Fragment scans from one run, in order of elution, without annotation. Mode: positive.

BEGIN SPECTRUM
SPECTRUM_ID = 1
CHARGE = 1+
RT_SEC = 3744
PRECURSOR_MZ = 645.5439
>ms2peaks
175.157,0.03|189.203,0.07|203.195,0.12
259.265,0.07|269.237,0.28|287.271,1.00
341.343,0.82|343.384,0.04|361.287,0.24
627.616,0.76
END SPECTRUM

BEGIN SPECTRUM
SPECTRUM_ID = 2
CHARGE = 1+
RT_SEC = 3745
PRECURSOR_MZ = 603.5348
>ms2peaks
236.282,0.20|247.276,0.23|264.319,0.39
265.273,1.00|321.323,0.21|339.360,0.30
529.595,0.28|547.657,0.10|584.669,0.64
585.671,0.95
END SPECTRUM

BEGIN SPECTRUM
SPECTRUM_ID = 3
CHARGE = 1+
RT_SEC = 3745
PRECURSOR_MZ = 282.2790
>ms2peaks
150.135,0.06|167.213,0.05|198.236,0.09
206.092,0.05|207.221,0.10|208.237,0.23
227.106,0.04|247.265,0.55|264.228,0.27
265.282,1.00
END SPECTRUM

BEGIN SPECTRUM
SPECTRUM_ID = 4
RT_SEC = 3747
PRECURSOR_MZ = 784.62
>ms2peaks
184.108,0.04|364.315,0.04|365.310,0.04
391.395,0.17|392.392,0.80|393.363,0.84
394.331,0.32|643.663,1.00|765.774,0.06
766.744,0.22
END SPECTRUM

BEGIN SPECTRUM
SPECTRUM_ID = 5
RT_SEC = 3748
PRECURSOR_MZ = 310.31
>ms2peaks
111.097,0.09|125.161,0.11|149.192,0.09
152.162,0.10|179.093,0.09|208.164,0.10
235.190,0.17|275.324,0.58|278.295,0.59
293.353,1.00
END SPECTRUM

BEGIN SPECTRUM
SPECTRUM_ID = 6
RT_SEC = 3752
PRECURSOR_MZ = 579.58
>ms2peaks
295.348,0.53|309.379,0.53|310.362,0.14
313.353,0.18|327.399,0.18|536.679,0.07
543.643,0.09|560.693,0.32|561.671,1.00
562.687,0.30
END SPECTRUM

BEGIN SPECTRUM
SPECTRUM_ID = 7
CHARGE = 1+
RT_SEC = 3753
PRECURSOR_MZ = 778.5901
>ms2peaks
95.085,0.04|102.128,1.00|184.074,0.17
185.077,0.04|365.342,0.08|387.289,0.16
389.306,0.10|392.294,0.04|653.600,0.04
654.614,0.05
END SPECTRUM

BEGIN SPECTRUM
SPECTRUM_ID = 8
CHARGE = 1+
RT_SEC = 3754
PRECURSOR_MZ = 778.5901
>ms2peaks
387.362,0.55|390.286,0.65|392.283,1.00
418.376,0.33|593.686,0.30|637.538,0.70
653.756,0.30|654.766,0.49|743.703,0.75
760.703,0.63
END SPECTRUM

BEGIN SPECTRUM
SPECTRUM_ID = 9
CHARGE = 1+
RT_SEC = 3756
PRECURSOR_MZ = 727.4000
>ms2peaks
335.401,0.13|340.077,0.21|341.138,0.11
342.092,0.18|351.339,0.85|353.429,0.76
419.439,0.04|671.769,0.05|708.699,0.06
710.235,1.00
END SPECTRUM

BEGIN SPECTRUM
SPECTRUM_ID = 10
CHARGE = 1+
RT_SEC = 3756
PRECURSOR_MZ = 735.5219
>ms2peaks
109.101,0.02|125.000,0.02|184.074,1.00
185.077,0.12|322.014,0.03
END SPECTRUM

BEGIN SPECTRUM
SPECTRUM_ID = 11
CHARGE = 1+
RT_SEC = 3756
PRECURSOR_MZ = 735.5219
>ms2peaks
184.049,1.00|185.086,0.10|322.007,0.38
361.385,0.25|379.367,0.58|675.661,0.06
699.867,0.07|716.604,0.11|717.723,0.25
718.458,0.43
END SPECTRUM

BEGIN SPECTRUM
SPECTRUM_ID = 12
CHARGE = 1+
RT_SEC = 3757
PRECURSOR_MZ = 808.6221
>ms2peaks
93.070,0.37|95.085,0.62|109.101,0.34
121.101,0.37|184.074,0.81|320.332,0.38
363.290,0.34|391.322,1.00|417.337,0.42
419.353,0.67
END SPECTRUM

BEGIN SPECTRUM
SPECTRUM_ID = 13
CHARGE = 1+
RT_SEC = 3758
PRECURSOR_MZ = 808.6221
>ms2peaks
363.315,0.07|390.288,0.61|391.338,0.32
392.303,0.42|417.421,0.22|418.330,1.00
419.316,0.28|446.295,0.39|667.635,0.33
790.652,0.35
END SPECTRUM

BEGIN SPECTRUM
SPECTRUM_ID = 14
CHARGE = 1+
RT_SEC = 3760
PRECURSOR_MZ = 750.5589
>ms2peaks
184.038,0.97|185.009,0.24|361.257,0.45
364.261,0.61|387.262,0.27|390.258,1.00
451.431,0.29|694.603,0.24|732.637,0.40
733.737,0.28
END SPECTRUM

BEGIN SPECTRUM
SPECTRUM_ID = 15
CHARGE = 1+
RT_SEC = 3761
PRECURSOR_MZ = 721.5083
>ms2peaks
184.045,1.00|185.048,0.13|580.607,0.27
663.666,0.05|665.566,0.05|685.787,0.04
686.711,0.43|702.591,0.06|703.684,0.32
704.680,0.22
END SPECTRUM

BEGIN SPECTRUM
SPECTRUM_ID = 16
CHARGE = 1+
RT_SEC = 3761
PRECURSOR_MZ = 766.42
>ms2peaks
102.127,0.10|116.107,0.06|184.073,1.00
236.238,0.04|264.271,0.07|294.316,0.68
295.319,0.57|296.323,0.07|340.320,0.11
641.605,0.04
END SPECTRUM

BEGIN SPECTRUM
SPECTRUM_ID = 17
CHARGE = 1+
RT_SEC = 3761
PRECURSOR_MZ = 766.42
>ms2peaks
184.131,0.40|295.337,0.99|340.395,0.34
581.708,0.65|625.589,1.00|641.778,0.52
710.714,0.32|723.606,0.30|748.804,0.87
749.706,0.60
END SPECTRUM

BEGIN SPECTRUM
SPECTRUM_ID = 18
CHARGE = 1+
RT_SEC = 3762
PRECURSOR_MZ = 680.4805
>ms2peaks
568.479,0.11|619.769,0.13|620.712,0.14
622.530,0.11|623.549,0.40|624.465,1.00
645.659,0.17|661.760,0.10|662.693,0.43
663.656,0.50
END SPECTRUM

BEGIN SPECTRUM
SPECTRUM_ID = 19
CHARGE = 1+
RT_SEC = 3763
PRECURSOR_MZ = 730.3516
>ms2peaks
111.117,0.05|184.074,0.28|238.180,0.04
300.053,0.04|339.289,0.34|364.257,0.05
367.321,0.19|510.076,0.05|706.642,0.05
730.353,1.00
END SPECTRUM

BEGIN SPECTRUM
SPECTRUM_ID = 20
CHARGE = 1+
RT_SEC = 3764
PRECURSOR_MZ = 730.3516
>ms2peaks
184.151,0.13|364.401,0.61|367.344,0.36
391.743,0.20|392.385,1.00|669.758,0.15
673.722,0.13|711.754,0.77|712.732,0.73
713.505,0.32
END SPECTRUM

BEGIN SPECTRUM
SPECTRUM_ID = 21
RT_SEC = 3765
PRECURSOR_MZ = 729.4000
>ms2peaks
335.377,0.24|342.067,0.20|343.050,0.12
351.403,0.31|352.401,0.48|353.379,0.92
355.416,0.13|710.316,0.08|711.782,1.00
712.466,0.70
END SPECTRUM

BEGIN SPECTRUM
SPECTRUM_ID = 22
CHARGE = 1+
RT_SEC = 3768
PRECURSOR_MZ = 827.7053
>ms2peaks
184.034,1.00|185.035,0.03|686.710,0.20
809.786,0.20
END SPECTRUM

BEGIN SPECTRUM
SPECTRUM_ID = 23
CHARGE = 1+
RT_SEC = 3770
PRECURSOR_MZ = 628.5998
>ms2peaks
262.302,0.68|264.276,0.11|280.281,0.06
366.404,0.03|408.364,0.02|598.618,0.16
610.604,1.00|611.289,0.03
END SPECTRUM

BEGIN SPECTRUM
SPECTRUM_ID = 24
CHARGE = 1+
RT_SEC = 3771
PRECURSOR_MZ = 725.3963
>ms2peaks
333.352,0.27|340.015,0.24|351.306,1.00
706.504,0.04|708.262,0.49
END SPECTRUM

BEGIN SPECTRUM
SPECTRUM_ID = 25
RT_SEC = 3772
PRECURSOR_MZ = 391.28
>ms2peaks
71.105,0.13|113.080,0.25|149.029,1.00
167.019,0.22|261.078,0.12|279.138,0.86
294.299,0.07|299.293,0.05|317.350,0.05
373.387,0.06
END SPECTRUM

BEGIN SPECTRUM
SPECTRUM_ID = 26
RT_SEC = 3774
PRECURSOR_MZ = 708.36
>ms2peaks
184.074,1.00|185.077,0.21|186.078,0.05
255.120,0.04|339.326,0.08|352.295,0.07
495.263,0.04|551.331,0.26|607.393,0.37
663.455,0.15
END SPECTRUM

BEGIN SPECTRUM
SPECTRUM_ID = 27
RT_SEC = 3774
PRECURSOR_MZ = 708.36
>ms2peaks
184.087,0.15|339.408,0.09|351.401,0.14
651.632,0.07|652.632,0.07|663.484,1.00
673.727,0.13|689.768,0.16|690.742,0.45
691.710,0.19
END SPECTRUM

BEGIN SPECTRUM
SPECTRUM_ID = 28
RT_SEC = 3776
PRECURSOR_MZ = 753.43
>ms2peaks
364.263,0.57|365.419,0.23|390.363,0.27
392.315,1.00|393.323,0.86|612.657,0.21
696.689,0.46|697.669,0.30|734.757,0.39
735.851,0.81
END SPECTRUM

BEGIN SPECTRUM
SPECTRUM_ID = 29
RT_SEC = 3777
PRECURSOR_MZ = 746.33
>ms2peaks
184.068,0.72|365.328,0.02|378.329,0.03
379.332,0.02|604.696,0.09|605.626,1.00
685.637,0.03|709.811,0.02|727.717,0.20
728.736,0.11
END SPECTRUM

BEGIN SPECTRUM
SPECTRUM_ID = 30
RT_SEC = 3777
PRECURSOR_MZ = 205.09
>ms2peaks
135.081,0.47|135.117,0.71|149.099,0.34
149.133,0.72|177.092,0.38|177.126,0.43
196.215,0.34|205.086,1.00
END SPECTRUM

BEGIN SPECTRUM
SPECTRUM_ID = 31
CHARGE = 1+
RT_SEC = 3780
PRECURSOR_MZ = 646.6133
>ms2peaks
555.641,0.05|573.719,0.06|591.459,0.16
601.717,0.05|611.656,0.05|629.686,1.00
630.741,0.03
END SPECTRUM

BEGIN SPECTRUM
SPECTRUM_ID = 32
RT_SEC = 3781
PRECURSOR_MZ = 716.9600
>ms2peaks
184.155,0.11|575.690,0.11|656.851,0.11
657.855,0.20|660.599,0.19|661.598,0.35
670.747,0.10|680.780,0.14|698.739,1.00
699.719,0.63
END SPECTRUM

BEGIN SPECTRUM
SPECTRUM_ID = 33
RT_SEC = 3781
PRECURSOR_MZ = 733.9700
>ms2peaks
184.074,1.00|185.077,0.13
END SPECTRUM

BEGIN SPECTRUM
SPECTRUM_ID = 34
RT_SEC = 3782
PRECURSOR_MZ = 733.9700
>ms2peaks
184.051,1.00|365.398,0.05|592.649,0.10
645.755,0.06|673.698,0.08|675.746,0.06
677.431,0.08|697.724,0.07|715.699,0.37
716.689,0.10
END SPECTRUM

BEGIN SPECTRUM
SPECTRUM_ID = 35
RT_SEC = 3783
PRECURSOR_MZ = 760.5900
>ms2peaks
184.067,1.00|283.265,0.11|311.320,0.13
447.407,0.02|606.630,0.03|619.708,0.11
741.843,0.06|742.827,0.10
END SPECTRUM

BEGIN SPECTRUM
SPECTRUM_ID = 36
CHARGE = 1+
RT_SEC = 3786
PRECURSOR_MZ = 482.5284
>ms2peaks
198.223,0.55|286.328,0.19|297.373,1.00
300.374,0.60|301.323,0.17|314.377,0.55
357.680,0.15|425.891,0.14|437.235,0.11
463.765,0.58
END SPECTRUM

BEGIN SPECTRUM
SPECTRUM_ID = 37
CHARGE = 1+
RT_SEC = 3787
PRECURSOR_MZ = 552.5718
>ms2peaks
284.330,0.04|296.371,0.09|325.389,0.04
395.312,0.04|494.688,0.04|496.375,0.17
506.583,0.07|517.656,0.17|534.668,0.45
535.589,1.00
END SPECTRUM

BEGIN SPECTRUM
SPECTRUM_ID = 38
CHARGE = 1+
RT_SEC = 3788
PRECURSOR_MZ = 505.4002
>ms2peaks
109.099,0.08|123.145,0.11|137.085,0.13
224.155,0.08|282.317,0.15|283.335,0.11
469.401,0.09|486.496,0.21|487.492,1.00
488.423,0.11
END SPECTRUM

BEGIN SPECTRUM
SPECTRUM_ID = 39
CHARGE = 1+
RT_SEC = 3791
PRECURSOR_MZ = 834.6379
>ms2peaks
93.070,0.05|95.085,0.08|119.086,0.04
121.101,0.07|184.074,0.22|348.363,0.15
363.290,0.04|389.306,1.00|391.322,0.08
446.340,0.22
END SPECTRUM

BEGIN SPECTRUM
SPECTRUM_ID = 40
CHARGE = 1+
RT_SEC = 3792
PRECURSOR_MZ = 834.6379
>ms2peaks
389.348,0.26|418.371,0.02|444.383,0.06
446.365,1.00|447.039,0.03|472.392,0.05
693.711,0.06|816.733,0.16
END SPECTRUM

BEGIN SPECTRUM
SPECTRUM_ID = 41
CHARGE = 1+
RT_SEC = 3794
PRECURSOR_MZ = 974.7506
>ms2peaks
309.362,0.09|614.376,0.04|632.708,0.55
650.806,0.12|914.131,0.04|915.023,0.07
939.045,0.04|939.942,0.05|956.867,1.00
957.871,0.05
END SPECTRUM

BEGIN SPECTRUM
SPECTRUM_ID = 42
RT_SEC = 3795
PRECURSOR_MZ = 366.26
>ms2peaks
254.166,0.17|274.219,0.17|282.309,0.16
293.350,0.27|307.308,0.20|311.285,0.33
321.336,0.19|331.344,0.31|348.364,1.00
349.354,0.86
END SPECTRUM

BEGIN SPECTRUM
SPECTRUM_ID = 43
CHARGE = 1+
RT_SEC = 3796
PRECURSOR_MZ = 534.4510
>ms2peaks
268.249,0.09|338.401,0.07|380.453,0.06
450.402,0.06|464.428,0.08|476.505,0.09
498.330,0.09|515.778,0.12|516.516,1.00
517.408,0.14
END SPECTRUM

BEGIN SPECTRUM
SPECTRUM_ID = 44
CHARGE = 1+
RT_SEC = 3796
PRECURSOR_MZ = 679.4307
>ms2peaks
109.101,0.11|113.858,0.08|161.137,0.08
184.074,0.17|280.260,0.09|455.178,0.20
511.243,1.00|619.655,0.25|623.411,0.13
675.074,0.08
END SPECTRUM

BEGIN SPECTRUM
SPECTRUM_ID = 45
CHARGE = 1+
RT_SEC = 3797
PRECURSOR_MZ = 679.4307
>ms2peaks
511.372,0.04|567.275,0.35|623.346,1.00
623.995,0.03|660.797,0.03|661.679,0.08
662.584,0.03
END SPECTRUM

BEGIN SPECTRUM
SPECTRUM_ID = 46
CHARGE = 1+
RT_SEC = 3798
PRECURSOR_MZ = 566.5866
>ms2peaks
267.283,1.00|282.280,0.02|295.298,0.04
300.313,0.15|312.322,0.04|548.607,0.15
549.549,0.03
END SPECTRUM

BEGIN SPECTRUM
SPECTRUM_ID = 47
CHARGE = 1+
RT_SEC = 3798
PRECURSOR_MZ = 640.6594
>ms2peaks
296.332,0.46|454.463,0.24|468.478,0.30
482.494,0.25|496.510,0.21|524.541,0.24
538.557,0.27|552.572,0.26|622.652,0.30
640.661,1.00
END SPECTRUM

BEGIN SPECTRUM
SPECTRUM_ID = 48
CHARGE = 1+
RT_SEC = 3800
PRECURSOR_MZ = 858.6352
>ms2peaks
91.054,0.46|93.070,0.35|105.070,0.31
117.070,0.22|119.086,0.31|131.086,0.30
184.074,0.65|376.394,1.00|385.274,1.00
474.371,0.39
END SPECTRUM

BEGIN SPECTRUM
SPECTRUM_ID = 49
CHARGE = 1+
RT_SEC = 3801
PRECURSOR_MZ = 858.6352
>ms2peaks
385.277,0.20|474.379,1.00|474.999,0.03
717.636,0.03|840.681,0.13
END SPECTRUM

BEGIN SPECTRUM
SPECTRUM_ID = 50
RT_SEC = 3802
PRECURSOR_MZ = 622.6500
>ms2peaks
366.411,0.03|586.730,0.04|603.898,0.06
604.732,1.00|605.680,0.25
END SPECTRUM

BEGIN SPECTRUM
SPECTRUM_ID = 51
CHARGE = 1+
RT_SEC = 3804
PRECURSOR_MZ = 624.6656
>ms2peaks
296.371,0.08|368.451,0.10|566.643,0.04
568.354,0.03|588.700,0.08|589.683,0.04
605.676,0.06|606.732,1.00|607.696,0.42
END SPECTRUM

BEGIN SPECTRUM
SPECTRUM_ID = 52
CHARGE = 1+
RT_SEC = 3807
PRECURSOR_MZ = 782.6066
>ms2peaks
363.300,0.19|364.282,0.04|391.429,0.31
392.337,0.70|420.309,1.00|601.655,0.08
641.655,0.10|738.578,0.18|739.657,0.10
764.716,0.24
END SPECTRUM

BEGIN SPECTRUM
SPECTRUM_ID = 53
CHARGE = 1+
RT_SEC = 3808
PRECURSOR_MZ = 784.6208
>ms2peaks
184.074,0.19|292.300,0.07|311.259,0.07
313.274,0.09|339.290,0.64|367.321,0.20
390.277,0.16|395.353,1.00|421.368,0.08
446.340,0.11
END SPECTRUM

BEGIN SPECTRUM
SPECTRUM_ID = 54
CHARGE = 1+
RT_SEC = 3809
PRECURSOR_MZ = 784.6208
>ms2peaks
339.345,0.12|390.352,1.00|392.331,0.08
395.416,0.31|418.349,0.20|446.392,0.77
472.410,0.14|474.419,0.08|643.692,0.33
766.690,0.29
END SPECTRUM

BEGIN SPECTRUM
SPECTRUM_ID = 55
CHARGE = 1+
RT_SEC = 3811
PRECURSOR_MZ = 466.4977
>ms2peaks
127.172,0.06|155.137,0.11|169.202,0.06
239.274,0.09|298.324,1.00|356.337,0.07
430.514,0.07|447.510,0.10|448.504,0.65
449.464,0.09
END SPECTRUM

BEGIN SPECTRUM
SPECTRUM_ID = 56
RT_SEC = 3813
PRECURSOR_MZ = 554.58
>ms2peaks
173.103,0.19|201.139,0.66|255.232,0.33
309.319,0.19|499.412,0.09|501.550,0.13
519.553,0.43|535.698,0.14|536.741,0.32
537.583,1.00
END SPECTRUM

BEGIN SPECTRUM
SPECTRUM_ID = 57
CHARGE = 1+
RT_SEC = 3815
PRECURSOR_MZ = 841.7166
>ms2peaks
184.061,1.00|656.686,0.14|700.747,0.04
823.814,0.30
END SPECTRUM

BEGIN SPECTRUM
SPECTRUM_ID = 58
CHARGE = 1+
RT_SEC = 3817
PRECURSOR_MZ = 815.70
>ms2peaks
184.029,1.00|185.019,0.04|630.591,0.20
674.655,0.22|755.747,0.02|797.713,0.30
END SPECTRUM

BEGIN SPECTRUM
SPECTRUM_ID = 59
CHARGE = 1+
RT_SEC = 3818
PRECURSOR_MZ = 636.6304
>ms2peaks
281.235,1.00|309.322,0.04|337.325,0.43
352.350,0.02|536.624,0.05|580.466,0.03
618.689,0.30|619.641,0.09
END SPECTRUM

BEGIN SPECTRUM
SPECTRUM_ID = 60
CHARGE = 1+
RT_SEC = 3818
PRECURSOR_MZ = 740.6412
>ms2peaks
95.085,0.06|109.101,0.19|155.107,0.12
239.237,0.08|266.285,0.13|294.316,0.16
322.347,0.04|348.363,0.06|467.374,1.00
551.504,0.42
END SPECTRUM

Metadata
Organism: Homo sapiens
MS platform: LTQ Orbitrap Velos
Preparation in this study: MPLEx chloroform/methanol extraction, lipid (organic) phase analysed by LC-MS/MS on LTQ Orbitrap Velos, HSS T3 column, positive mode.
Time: 36 h
Material: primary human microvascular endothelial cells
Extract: MPLEx chloroform phase (lipids)
Treatment: mock infection
Method: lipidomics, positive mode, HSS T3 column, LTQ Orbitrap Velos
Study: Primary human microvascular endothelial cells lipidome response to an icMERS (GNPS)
